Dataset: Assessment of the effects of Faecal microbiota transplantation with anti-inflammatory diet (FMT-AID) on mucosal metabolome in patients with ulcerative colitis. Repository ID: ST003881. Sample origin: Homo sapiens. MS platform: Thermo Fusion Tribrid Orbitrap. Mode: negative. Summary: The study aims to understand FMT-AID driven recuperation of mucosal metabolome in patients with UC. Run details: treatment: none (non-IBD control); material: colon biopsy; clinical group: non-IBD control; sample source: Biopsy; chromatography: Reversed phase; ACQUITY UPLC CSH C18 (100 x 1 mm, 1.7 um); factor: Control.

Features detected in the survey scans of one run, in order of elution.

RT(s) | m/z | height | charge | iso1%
317 | 163.941 | 2.2e4 | - | -
317 | 217.866 | 2.2e4 | - | -
317 | 189.932 | 2.1e4 | - | -
317 | 513.197 | 1.9e4 | - | -
317 | 341.184 | 1.7e4 | - | -
319 | 583.275 | 8.6e4 | - | -
319 | 373.174 | 6.8e4 | - | -
319 | 352.855 | 3.0e4 | - | -
319 | 640.105 | 2.4e4 | - | -
319 | 257.914 | 2.2e4 | - | -
319 | 328.904 | 1.7e4 | - | -
320 | 239.903 | 2.5e5 | - | -
320 | 285.909 | 1.4e5 | - | -
320 | 229.875 | 6.7e4 | - | -
320 | 315.168 | 5.4e4 | - | -
320 | 275.880 | 5.4e4 | - | -
320 | 476.095 | 5.3e4 | - | -
320 | 318.114 | 5.1e4 | - | -
320 | 197.903 | 4.5e4 | - | -
320 | 178.978 | 3.7e4 | - | -
320 | 187.942 | 3.1e4 | - | -
320 | 596.128 | 3.0e4 | - | -
320 | 353.897 | 2.9e4 | - | -
320 | 265.852 | 2.9e4 | - | -
320 | 231.872 | 2.2e4 | - | -
320 | 205.936 | 2.0e4 | - | -
320 | 177.903 | 1.7e4 | - | -
320 | 365.148 | 1.7e4 | - | -
322 | 221.094 | 2.0e5 | 1 | 10
322 | 346.163 | 1.7e5 | 1 | 13
322 | 364.154 | 7.0e4 | - | -
322 | 227.895 | 3.7e4 | - | -
322 | 759.367 | 3.5e4 | - | -
322 | 135.902 | 3.1e4 | - | -
322 | 289.081 | 2.3e4 | - | -
322 | 256.956 | 2.1e4 | - | -
322 | 527.285 | 1.9e4 | - | -
322 | 232.945 | 1.9e4 | - | -
322 | 611.147 | 1.8e4 | - | -
322 | 560.270 | 1.8e4 | - | -
324 | 645.287 | 3.8e4 | - | -
324 | 207.051 | 3.1e4 | - | -
324 | 458.227 | 3.1e4 | - | -
324 | 376.068 | 2.1e4 | - | -
324 | 558.066 | 1.9e4 | - | -
326 | 316.152 | 1.4e5 | 1 | 12
326 | 185.043 | 1.2e5 | - | -
326 | 199.979 | 6.6e4 | - | -
326 | 229.156 | 3.9e4 | - | -
326 | 329.184 | 2.9e4 | - | -
326 | 403.185 | 2.8e4 | - | -
326 | 260.105 | 2.5e4 | - | -
326 | 330.204 | 2.1e4 | - | -
326 | 584.307 | 2.1e4 | - | -
326 | 754.286 | 2.0e4 | - | -
327 | 176.039 | 1.5e5 | - | -
327 | 245.115 | 5.2e4 | - | -
327 | 329.030 | 4.7e4 | - | -
327 | 328.152 | 4.3e4 | - | -
327 | 359.195 | 4.0e4 | - | -
327 | 406.196 | 4.0e4 | - | -
327 | 235.109 | 3.6e4 | - | -
327 | 338.137 | 3.1e4 | - | -
327 | 379.177 | 3.0e4 | - | -
327 | 116.051 | 3.0e4 | - | -
327 | 395.158 | 2.4e4 | - | -
327 | 225.065 | 2.1e4 | - | -
327 | 389.205 | 2.0e4 | - | -
327 | 419.002 | 1.9e4 | - | -
327 | 612.350 | 1.8e4 | - | -
327 | 288.061 | 1.8e4 | - | -
329 | 349.014 | 3.0e5 | 1 | 12
329 | 339.058 | 2.9e5 | 1 | 13
329 | 407.174 | 2.8e5 | 1 | 22
329 | 429.156 | 2.6e5 | 1 | 21
329 | 394.012 | 1.7e5 | - | -
329 | 348.006 | 1.4e5 | - | -
329 | 261.042 | 1.4e5 | 1 | 11
329 | 333.041 | 1.2e5 | 1 | 15
329 | 287.045 | 7.9e4 | - | -
329 | 309.113 | 7.7e4 | - | -
329 | 417.002 | 7.3e4 | - | -
329 | 552.097 | 6.9e4 | - | -
329 | 323.042 | 6.7e4 | - | -
329 | 497.144 | 6.5e4 | - | -
329 | 337.045 | 5.9e4 | - | -
329 | 507.099 | 5.4e4 | - | -
329 | 462.000 | 5.3e4 | - | -
329 | 443.994 | 4.9e4 | - | -
329 | 317.064 | 4.5e4 | - | -
329 | 407.046 | 4.0e4 | - | -
329 | 390.017 | 3.7e4 | - | -
329 | 286.178 | 3.7e4 | - | -
329 | 301.060 | 3.4e4 | - | -
329 | 393.179 | 3.3e4 | - | -
329 | 401.029 | 3.0e4 | - | -
329 | 356.148 | 2.9e4 | - | -
329 | 293.053 | 2.7e4 | - | -
329 | 441.989 | 2.6e4 | - | -
329 | 353.010 | 2.5e4 | - | -
